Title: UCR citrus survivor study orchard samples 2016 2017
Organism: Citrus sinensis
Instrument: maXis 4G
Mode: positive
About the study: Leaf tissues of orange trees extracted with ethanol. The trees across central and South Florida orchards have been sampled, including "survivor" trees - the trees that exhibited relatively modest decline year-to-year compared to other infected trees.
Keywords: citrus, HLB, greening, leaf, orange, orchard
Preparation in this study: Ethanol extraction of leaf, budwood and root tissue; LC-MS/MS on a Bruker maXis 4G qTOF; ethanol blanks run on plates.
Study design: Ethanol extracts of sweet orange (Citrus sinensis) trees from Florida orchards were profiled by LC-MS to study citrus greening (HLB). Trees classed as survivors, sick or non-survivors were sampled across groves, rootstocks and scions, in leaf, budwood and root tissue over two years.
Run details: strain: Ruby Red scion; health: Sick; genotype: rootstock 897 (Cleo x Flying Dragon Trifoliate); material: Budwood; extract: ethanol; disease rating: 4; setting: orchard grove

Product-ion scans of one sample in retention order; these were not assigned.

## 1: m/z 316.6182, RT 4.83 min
strong (> 15 %) | 282.094, 294.102
weak (≤ 15 %) | 95.012, 149.057, 181.055, 237.081, 242.085, 251.093, 260.098, 273.086, 282.052, 283.097, 291.094, 305.109

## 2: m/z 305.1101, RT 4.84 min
strong (> 15 %) | 268.097, 282.094, 284.783, 291.100, 294.106
weak (≤ 15 %) | 112.953, 130.074, 131.084, 139.074, 188.972, 227.045, 231.071, 239.075, 279.083

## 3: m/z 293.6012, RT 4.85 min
strong (> 15 %) | 238.090, 273.100, 282.094, 291.100
weak (≤ 15 %) | 120.031, 143.084, 185.128, 187.105, 213.026, 214.088, 215.781, 224.085, 233.088, 269.074

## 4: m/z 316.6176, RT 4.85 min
strong (> 15 %) | 149.060, 273.088, 282.094, 294.104
weak (≤ 15 %) | 97.987, 157.102, 171.033, 171.081, 212.064, 251.060, 251.101, 260.093, 291.099, 305.110

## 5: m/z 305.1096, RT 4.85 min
strong (> 15 %) | 187.081, 251.097, 273.087, 276.186, 280.999, 282.095, 292.094
weak (≤ 15 %) | 173.123, 191.072, 219.086, 221.082, 222.103, 225.041, 279.136

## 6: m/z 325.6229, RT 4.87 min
strong (> 15 %) | 191.059, 210.955, 213.056, 229.049, 230.061, 241.045, 243.094, 269.925, 282.105, 285.107, 293.702, 294.071, 300.152, 306.205

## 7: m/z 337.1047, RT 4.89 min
strong (> 15 %) | 282.093, 337.106
weak (≤ 15 %) | 198.770, 215.084, 247.998, 266.113, 268.983, 273.099, 276.901, 294.102, 312.915, 324.352, 329.914, 335.200

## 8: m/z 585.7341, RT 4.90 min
strong (> 15 %) | 130.063, 585.735
weak (≤ 15 %) | 170.056, 280.073, 371.122, 436.144, 450.181, 450.676, 457.675, 471.704, 529.187, 537.234, 549.742, 578.734

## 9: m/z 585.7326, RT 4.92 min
strong (> 15 %) | 585.732
weak (≤ 15 %) | 130.063, 218.082, 349.897, 379.719, 430.154, 436.141, 458.692, 464.184, 471.693, 508.195, 525.825, 537.740, 567.725

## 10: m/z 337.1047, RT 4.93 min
strong (> 15 %) | 337.105
weak (≤ 15 %) | 94.065, 207.090, 232.941, 269.922, 276.904, 278.182, 282.095, 294.104, 294.894, 300.965, 308.907, 320.882, 335.197

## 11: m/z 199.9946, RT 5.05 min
strong (> 15 %) | 175.974, 176.977, 199.997
weak (≤ 15 %) | 140.031, 140.962, 144.027, 157.961, 158.001, 159.039, 160.025, 167.036, 176.016, 177.102, 194.990

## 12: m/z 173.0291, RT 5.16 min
strong (> 15 %) | 150.013
weak (≤ 15 %) | 116.932, 122.007, 126.103, 132.002, 133.844, 143.994, 148.974, 149.941, 151.007, 155.079, 157.109, 167.949, 168.024

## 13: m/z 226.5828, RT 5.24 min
strong (> 15 %) | 90.974, 131.058, 136.949, 158.971, 166.945, 169.052, 175.038, 182.045, 184.967, 203.027, 207.978, 214.064, 215.075, 217.081

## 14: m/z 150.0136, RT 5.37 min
strong (> 15 %) | 122.019, 128.993, 130.027, 132.004, 150.016
weak (≤ 15 %) | 82.071, 105.032, 117.996, 131.925, 138.028

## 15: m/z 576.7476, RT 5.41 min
strong (> 15 %) | 576.747
weak (≤ 15 %) | 130.062, 243.110, 253.991, 349.137, 401.785, 418.200, 458.504, 471.337, 499.192, 510.370, 512.879, 514.363, 527.744

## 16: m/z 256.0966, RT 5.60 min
strong (> 15 %) | 256.094
weak (≤ 15 %) | 173.054, 184.073, 205.043, 209.054, 213.079, 218.088, 229.051, 230.946, 234.933, 240.932, 241.072, 241.155, 252.953

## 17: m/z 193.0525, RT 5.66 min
strong (> 15 %) | 193.051
weak (≤ 15 %) | 122.039, 133.029, 136.046, 137.048, 138.033, 143.017, 150.029, 159.047, 161.024, 165.057, 169.050, 177.998, 179.028

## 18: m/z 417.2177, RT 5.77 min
strong (> 15 %) | 417.214
weak (≤ 15 %) | 119.086, 221.117, 340.890, 341.167, 346.669, 347.176, 360.371, 361.697, 374.709, 390.913, 394.713, 403.221, 404.115

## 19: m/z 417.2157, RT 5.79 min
strong (> 15 %) | 417.215
weak (≤ 15 %) | 237.090, 252.020, 253.115, 278.130, 290.127, 296.157, 310.181, 327.054, 337.672, 339.883, 368.119, 389.082, 392.875

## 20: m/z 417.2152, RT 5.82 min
strong (> 15 %) | 417.216
weak (≤ 15 %) | 262.899, 290.911, 304.150, 333.764, 344.828, 346.685, 349.152, 352.361, 364.855, 368.870, 369.395, 378.849, 388.696

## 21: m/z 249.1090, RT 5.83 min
strong (> 15 %) | 249.109
weak (≤ 15 %) | 110.978, 123.104, 145.103, 201.088, 201.941, 209.098, 211.024, 212.954, 236.083, 239.934, 244.958, 247.077

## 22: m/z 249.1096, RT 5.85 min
strong (> 15 %) | 249.110
weak (≤ 15 %) | 84.963, 151.084, 156.094, 200.936, 211.062, 212.923, 216.953, 221.948, 226.971

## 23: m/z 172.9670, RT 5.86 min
strong (> 15 %) | 88.013, 150.013
weak (≤ 15 %) | 90.900, 104.929, 128.987, 130.038, 149.026, 149.879, 150.983, 151.014, 159.065, 170.985, 171.057

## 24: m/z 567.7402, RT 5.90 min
strong (> 15 %) | 130.066, 567.741
weak (≤ 15 %) | 220.935, 225.777, 233.127, 261.075, 308.171, 337.100, 396.957, 404.918, 467.461, 475.135, 489.232, 505.491

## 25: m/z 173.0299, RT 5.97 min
strong (> 15 %) | 132.003, 150.012
weak (≤ 15 %) | 117.013, 122.019, 143.994, 149.023, 155.901, 157.067, 159.066, 160.091, 163.960, 170.045

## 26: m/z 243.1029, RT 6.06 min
strong (> 15 %) | 117.071, 131.003, 131.047, 159.044, 161.062, 170.071, 177.031, 189.056, 192.038, 199.040, 199.073, 201.039, 213.074, 225.201

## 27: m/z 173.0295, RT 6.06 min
strong (> 15 %) | 150.012, 170.044
weak (≤ 15 %) | 98.990, 130.967, 131.930, 132.000, 133.927, 138.004, 140.954, 142.966, 143.012, 151.024, 156.960, 162.001

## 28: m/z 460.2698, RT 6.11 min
strong (> 15 %) | 119.087, 135.080, 147.068, 281.138, 415.218, 460.269
weak (≤ 15 %) | 258.882, 303.129, 387.865, 393.935, 398.815, 407.382, 416.210, 440.830

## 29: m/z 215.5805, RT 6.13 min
strong (> 15 %) | 81.070, 161.036, 170.039, 175.036, 186.061, 195.069, 204.071
weak (≤ 15 %) | 109.023, 134.043, 169.032, 191.001, 193.786, 213.078, 214.068

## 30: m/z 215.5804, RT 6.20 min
strong (> 15 %) | 81.069, 137.018, 152.031, 160.034, 170.041, 184.944, 186.066, 195.068, 204.070, 207.063, 213.080
weak (≤ 15 %) | 120.976, 128.016, 193.945

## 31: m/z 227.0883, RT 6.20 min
strong (> 15 %) | 158.029, 171.049, 174.989, 182.041, 184.967, 185.050, 196.765, 202.947, 207.987, 211.094, 213.056, 215.067, 223.943, 225.081

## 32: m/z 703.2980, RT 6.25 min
strong (> 15 %) | 700.360, 703.301
weak (≤ 15 %) | 483.173, 497.193, 498.188, 499.189, 518.203, 538.304, 630.229, 657.258, 658.259, 685.295, 699.364, 701.359

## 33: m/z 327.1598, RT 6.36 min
strong (> 15 %) | 239.068, 297.113, 327.162
weak (≤ 15 %) | 113.096, 155.091, 191.031, 240.078, 243.065, 244.095, 253.089, 272.084, 285.112, 295.920, 313.069

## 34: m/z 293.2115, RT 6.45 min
strong (> 15 %) | 107.079, 123.080, 147.115, 239.926, 247.017, 257.186, 258.210, 271.926, 275.199, 276.205, 284.081, 291.195
weak (≤ 15 %) | 149.131, 227.064

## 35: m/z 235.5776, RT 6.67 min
strong (> 15 %) | 81.070, 157.016, 172.028, 181.030, 190.041, 193.951, 206.066, 215.065, 224.071
weak (≤ 15 %) | 99.988, 118.045, 146.030, 165.043, 184.033

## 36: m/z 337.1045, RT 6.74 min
strong (> 15 %) | 337.103
weak (≤ 15 %) | 107.088, 139.015, 215.035, 251.920, 280.900, 291.145, 294.974, 295.128, 296.366, 296.915, 320.890, 322.890, 328.923

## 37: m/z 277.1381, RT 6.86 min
strong (> 15 %) | 277.138
weak (≤ 15 %) | 81.069, 131.002, 149.014, 156.036, 165.045, 167.021, 209.040, 216.967, 229.992, 253.008, 261.238, 266.951, 275.275

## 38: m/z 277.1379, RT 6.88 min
strong (> 15 %) | 156.035, 277.138
weak (≤ 15 %) | 103.096, 109.024, 109.099, 119.083, 131.001, 134.028, 143.006, 149.010, 165.050, 203.939, 216.968, 229.990

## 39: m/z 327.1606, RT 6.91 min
strong (> 15 %) | 255.060, 266.955, 271.097, 325.133, 327.162
weak (≤ 15 %) | 162.100, 213.055, 229.076, 239.072, 256.908, 273.953, 285.112, 291.929, 297.149

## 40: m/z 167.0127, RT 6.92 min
strong (> 15 %) | 84.959, 143.995, 162.008
weak (≤ 15 %) | 80.943, 102.967, 125.081, 125.984, 150.051, 161.966, 162.041

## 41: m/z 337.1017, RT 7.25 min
strong (> 15 %) | 337.104
weak (≤ 15 %) | 136.010, 159.053, 173.017, 211.044, 214.922, 236.914, 248.940, 279.183, 290.893, 294.131, 298.066, 329.874, 335.230

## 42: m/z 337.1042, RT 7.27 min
strong (> 15 %) | 168.986, 199.140, 248.950, 308.913, 317.931, 337.104
weak (≤ 15 %) | 141.159, 265.136, 276.913, 276.997, 277.159, 286.894, 288.933, 335.197

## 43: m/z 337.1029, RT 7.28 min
strong (> 15 %) | 337.105
weak (≤ 15 %) | 136.930, 148.975, 209.023, 213.179, 220.041, 248.942, 260.039, 265.077, 277.123, 280.058, 298.889, 301.901, 335.182

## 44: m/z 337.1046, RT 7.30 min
strong (> 15 %) | 244.769, 337.103
weak (≤ 15 %) | 200.944, 213.051, 234.894, 258.872, 282.073, 286.934, 293.880, 297.162, 299.899, 312.905, 312.925, 332.841

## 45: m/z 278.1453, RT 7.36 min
strong (> 15 %) | 84.960, 119.018, 128.967, 149.009, 156.035, 278.147
weak (≤ 15 %) | 93.016, 99.978, 131.001, 175.144, 212.944, 221.024, 248.936, 260.208

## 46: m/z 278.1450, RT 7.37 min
strong (> 15 %) | 156.034, 278.148
weak (≤ 15 %) | 84.960, 94.071, 109.101, 160.107, 169.934, 173.930, 180.971, 204.951, 213.920, 218.933, 254.943, 259.103

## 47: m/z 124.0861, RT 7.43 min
strong (> 15 %) | 124.086
weak (≤ 15 %) | 84.959

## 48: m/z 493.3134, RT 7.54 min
strong (> 15 %) | 437.192, 493.316
weak (≤ 15 %) | 184.075, 336.868, 359.876, 361.869, 390.861, 419.183, 431.841, 439.188, 443.198, 444.182, 446.200, 491.695

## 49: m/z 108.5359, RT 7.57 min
strong (> 15 %) | 87.005, 96.009, 98.511
weak (≤ 15 %) | 95.030

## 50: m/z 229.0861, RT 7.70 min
strong (> 15 %) | 175.037, 229.088
weak (≤ 15 %) | 124.094, 148.095, 181.947, 183.085, 185.045, 187.040, 188.191, 197.054, 213.049, 214.065, 218.168, 219.057

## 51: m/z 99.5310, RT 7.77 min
strong (> 15 %) | 74.941, 85.006, 87.006

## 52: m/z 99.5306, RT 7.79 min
strong (> 15 %) | 88.023, 97.034

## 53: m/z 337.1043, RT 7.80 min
strong (> 15 %) | 98.982, 337.107
weak (≤ 15 %) | 97.097, 182.934, 205.076, 219.068, 269.922, 277.204, 277.916, 292.905, 304.891, 308.909, 322.022, 335.023

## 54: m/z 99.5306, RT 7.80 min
strong (> 15 %) | 79.016, 88.004, 88.024

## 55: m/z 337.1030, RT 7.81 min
strong (> 15 %) | 337.102
weak (≤ 15 %) | 98.983, 190.961, 212.013, 219.174, 222.156, 254.870, 269.920, 272.881, 290.902, 300.908, 306.903, 315.922, 330.923

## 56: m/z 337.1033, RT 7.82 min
strong (> 15 %) | 337.101
weak (≤ 15 %) | 98.983, 201.020, 275.923, 283.144, 294.921, 298.268, 306.927, 309.913, 314.930, 315.859, 315.974, 327.225, 330.925

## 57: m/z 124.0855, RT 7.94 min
strong (> 15 %) | 84.960, 124.086
weak (≤ 15 %) | 83.058, 100.032, 116.971

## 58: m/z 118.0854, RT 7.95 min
strong (> 15 %) | 118.034, 118.085
weak (≤ 15 %) | 117.875, 117.953, 117.978

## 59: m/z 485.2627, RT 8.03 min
strong (> 15 %) | 337.273, 485.268
weak (≤ 15 %) | 84.085, 148.997, 220.013, 331.259, 338.270, 381.349, 428.859, 433.339, 437.043, 446.871, 450.483, 468.726

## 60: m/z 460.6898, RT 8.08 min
strong (> 15 %) | 337.273, 338.274
weak (≤ 15 %) | 85.030, 109.100, 129.055, 163.149, 183.046, 329.033, 335.198, 347.037, 365.056, 367.148, 390.851, 422.994

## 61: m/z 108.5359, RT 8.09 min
strong (> 15 %) | 87.003, 96.009, 98.512
weak (≤ 15 %) | 88.387

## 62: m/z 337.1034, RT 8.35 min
strong (> 15 %) | 176.037, 271.866, 272.890, 321.167, 326.909, 337.104
weak (≤ 15 %) | 141.070, 229.284, 242.889, 268.923, 272.862, 282.910, 292.883, 323.951

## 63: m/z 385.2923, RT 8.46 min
strong (> 15 %) | 385.293
weak (≤ 15 %) | 125.010, 178.993, 222.884, 264.746, 287.110, 303.905, 324.087, 332.209, 341.871, 343.175, 354.875, 373.119, 383.124

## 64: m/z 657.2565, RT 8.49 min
strong (> 15 %) | 569.241, 597.232, 657.259
weak (≤ 15 %) | 441.186, 453.160, 467.169, 469.186, 481.145, 495.165, 496.174, 570.238, 597.188, 598.235, 599.231

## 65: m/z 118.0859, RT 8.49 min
strong (> 15 %) | 118.085
weak (≤ 15 %) | 115.526

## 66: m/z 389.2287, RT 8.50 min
strong (> 15 %) | 389.227
weak (≤ 15 %) | 135.043, 265.887, 293.837, 298.893, 330.393, 335.362, 352.173, 352.880, 354.879, 362.275, 373.216, 375.116, 380.374

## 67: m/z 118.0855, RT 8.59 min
strong (> 15 %) | 118.086
weak (≤ 15 %) | 94.944

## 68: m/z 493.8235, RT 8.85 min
strong (> 15 %) | 493.823
weak (≤ 15 %) | 155.070, 227.153, 258.070, 310.200, 325.225, 344.206, 357.721, 423.786, 424.999, 448.903, 479.821, 480.315, 484.803

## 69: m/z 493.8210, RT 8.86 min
strong (> 15 %) | 493.823
weak (≤ 15 %) | 228.128, 308.699, 310.704, 330.194, 377.256, 386.229, 394.771, 423.780, 430.294, 460.665, 471.353, 479.817, 485.932

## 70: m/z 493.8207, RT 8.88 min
strong (> 15 %) | 493.823
weak (≤ 15 %) | 209.114, 267.173, 282.808, 299.694, 323.910, 369.163, 373.675, 374.222, 395.279, 424.280, 437.466, 446.871, 451.170

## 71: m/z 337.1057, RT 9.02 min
strong (> 15 %) | 337.103
weak (≤ 15 %) | 108.989, 111.114, 209.955, 243.107, 260.898, 267.901, 272.894, 273.937, 297.904, 305.140, 310.917, 320.874, 327.919

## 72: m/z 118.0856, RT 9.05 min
strong (> 15 %) | 118.086
weak (≤ 15 %) | 76.931

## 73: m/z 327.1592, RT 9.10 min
strong (> 15 %) | 239.078, 297.114, 327.163
weak (≤ 15 %) | 141.064, 191.088, 211.075, 221.149, 224.082, 226.084, 229.086, 263.906, 271.091, 283.906, 311.134

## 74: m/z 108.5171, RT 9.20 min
strong (> 15 %) | 87.005, 96.009, 97.016, 98.009

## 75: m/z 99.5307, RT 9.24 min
strong (> 15 %) | 87.002, 90.017

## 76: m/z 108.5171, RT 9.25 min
strong (> 15 %) | 86.997, 89.010, 96.006, 97.993, 98.015, 104.036

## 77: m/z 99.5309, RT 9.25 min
strong (> 15 %) | 79.018, 88.004, 88.021, 96.010, 96.115, 97.009, 97.028

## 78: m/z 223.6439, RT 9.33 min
strong (> 15 %) | 149.010, 194.127, 203.130, 212.135
weak (≤ 15 %) | 86.974, 106.010, 141.949, 142.982, 167.022, 179.000, 199.994, 202.023, 206.202, 212.096

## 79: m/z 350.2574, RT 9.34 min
strong (> 15 %) | 331.219, 350.259
weak (≤ 15 %) | 95.085, 112.027, 121.032, 131.002, 149.014, 167.023, 223.055, 231.141, 266.948, 313.205, 315.293, 331.279

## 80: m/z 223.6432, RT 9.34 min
strong (> 15 %) | 131.000, 149.010, 167.024, 203.136, 212.135, 222.121
weak (≤ 15 %) | 133.006, 137.114, 141.100, 200.973, 201.972, 207.865, 219.144, 221.154

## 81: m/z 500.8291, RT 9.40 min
strong (> 15 %) | 500.828
weak (≤ 15 %) | 227.120, 317.208, 330.706, 359.239, 373.743, 374.254, 430.291, 430.795, 431.290, 436.876, 458.307, 486.832, 492.322

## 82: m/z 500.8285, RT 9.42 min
strong (> 15 %) | 500.828
weak (≤ 15 %) | 187.075, 289.198, 310.188, 317.207, 317.707, 330.194, 336.242, 340.217, 350.730, 373.744, 386.740, 430.289, 435.289

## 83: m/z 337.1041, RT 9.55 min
strong (> 15 %) | 337.105
weak (≤ 15 %) | 81.077, 130.994, 166.867, 213.042, 230.862, 270.094, 279.136, 296.868, 297.087, 299.883, 306.933, 314.699, 335.248

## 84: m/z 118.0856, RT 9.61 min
strong (> 15 %) | 118.085
weak (≤ 15 %) | 116.957, 116.977, 117.964, 117.987

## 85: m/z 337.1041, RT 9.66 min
strong (> 15 %) | 260.909, 261.850, 280.862, 337.104
weak (≤ 15 %) | 184.880, 219.965, 230.089, 267.020, 267.129, 269.916, 292.835, 319.078, 329.879, 335.223

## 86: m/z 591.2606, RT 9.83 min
strong (> 15 %) | 591.260
weak (≤ 15 %) | 367.873, 444.233, 446.255, 459.259, 460.245, 472.224, 473.230, 487.249, 488.246, 531.232, 532.253, 533.253, 589.248

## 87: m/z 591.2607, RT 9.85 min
strong (> 15 %) | 591.259
weak (≤ 15 %) | 457.199, 472.223, 473.227, 474.240, 485.234, 487.261, 488.256, 489.242, 531.237, 532.248, 533.251, 534.256, 589.245

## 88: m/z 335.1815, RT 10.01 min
strong (> 15 %) | 159.032, 247.864, 261.062, 319.891, 335.182
weak (≤ 15 %) | 95.087, 129.054, 180.071, 202.987, 215.079, 241.225, 283.338, 289.329, 333.306

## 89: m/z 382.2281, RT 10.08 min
strong (> 15 %) | 313.208, 331.215, 349.225
weak (≤ 15 %) | 123.115, 177.007, 255.102, 290.903, 296.206, 313.179, 321.318, 336.223, 350.206, 359.218, 370.988

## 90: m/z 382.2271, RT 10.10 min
strong (> 15 %) | 331.214, 359.212, 359.967, 360.248, 367.246
weak (≤ 15 %) | 172.940, 220.946, 295.821, 313.193, 332.218, 333.868, 351.196, 358.275, 363.272

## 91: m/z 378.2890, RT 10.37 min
strong (> 15 %) | 359.250, 378.288
weak (≤ 15 %) | 112.024, 149.009, 167.020, 223.051, 245.158, 267.273, 268.267, 323.225, 341.231, 341.302, 342.238, 359.312
